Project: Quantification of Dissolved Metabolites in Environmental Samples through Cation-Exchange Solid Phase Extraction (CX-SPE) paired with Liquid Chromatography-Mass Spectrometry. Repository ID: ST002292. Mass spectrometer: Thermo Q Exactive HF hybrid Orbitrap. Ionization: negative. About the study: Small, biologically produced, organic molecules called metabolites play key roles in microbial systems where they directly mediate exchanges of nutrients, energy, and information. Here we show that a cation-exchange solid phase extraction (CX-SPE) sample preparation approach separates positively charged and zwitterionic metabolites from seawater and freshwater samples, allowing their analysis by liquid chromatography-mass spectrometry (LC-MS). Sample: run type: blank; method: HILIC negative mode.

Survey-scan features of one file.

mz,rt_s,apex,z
254.116,581,7.3e4,-
239.106,581,7.2e4,-
174.078,581,6.9e4,-
199.074,581,6.5e4,-
230.105,581,6.3e4,-
94.040,581,6.3e4,-
241.085,581,6.1e4,-
137.986,581,6.0e4,-
139.062,581,5.3e4,-
176.046,581,5.1e4,-
242.105,581,5.0e4,-
108.032,581,4.9e4,-
122.024,581,4.8e4,-
170.046,581,4.7e4,-
180.078,581,4.7e4,-
177.041,581,4.4e4,-
141.066,581,4.3e4,-
112.014,581,4.3e4,-
137.046,581,4.2e4,-
232.084,581,4.2e4,-
240.089,581,4.2e4,-
229.084,581,4.1e4,-
98.971,581,4.1e4,-
66.009,582,3.2e5,-
135.067,582,2.1e5,-
144.056,582,1.8e5,-
146.072,582,1.6e5,-
179.057,582,1.5e5,-
119.024,582,1.2e5,-
160.051,582,1.2e5,-
160.062,582,1.2e5,-
183.067,582,9.2e4,-
84.019,582,8.8e4,-
152.046,582,8.8e4,-
193.073,582,8.2e4,-
204.089,582,7.6e4,-
169.053,582,7.6e4,-
178.062,582,7.5e4,-
174.067,582,7.4e4,-
151.062,582,6.6e4,-
201.089,582,6.3e4,-
95.060,582,6.2e4,-
99.044,582,6.1e4,-
149.083,582,6.0e4,-
215.105,582,5.8e4,-
200.058,582,5.5e4,-
211.074,582,5.4e4,-
237.090,582,5.2e4,-
122.071,582,4.9e4,-
88.987,582,4.7e4,-
219.089,582,4.6e4,-
218.105,582,4.6e4,-
112.051,582,4.3e4,-
115.050,583,5.3e4,-
78.966,584,1.8e5,-
272.019,584,1.7e5,-
255.100,585,4.7e4,-
94.996,585,5.0e4,-
257.240,585,4.5e4,-
167.053,586,1.5e5,-
118.014,586,1.2e5,-
191.056,586,8.1e4,-
212.131,586,6.6e4,-
233.155,586,4.9e4,-
82.960,586,4.2e4,-
178.054,587,4.3e4,-
166.014,587,4.3e4,-
61.996,589,3.0e5,-
216.993,589,1.0e5,-
61.001,590,2.0e5,-
76.003,590,9.6e4,-
76.987,590,7.3e4,-
112.040,590,4.5e4,-
123.067,590,4.1e4,-
135.029,591,1.0e5,-
270.996,592,3.0e5,1
113.060,593,1.4e5,-
84.027,593,5.8e4,-
227.100,593,4.1e4,-
114.935,594,1.4e5,-
195.016,594,4.8e4,-
207.030,595,1.1e5,-
339.905,595,7.8e4,-
163.040,595,5.5e4,-
228.070,595,4.1e4,-
87.019,596,1.4e5,-
203.093,596,1.0e5,-
61.017,596,8.6e4,-
337.907,598,1.4e5,-
473.284,598,4.3e4,-
61.005,598,4.1e4,-
141.000,600,1.1e5,-
61.027,603,7.0e4,-
340.944,603,4.2e4,-
90.009,604,2.8e5,-
138.067,604,2.1e5,-
177.078,604,1.8e5,-
65.997,604,1.8e5,-
187.062,604,1.7e5,-
93.008,604,1.6e5,-
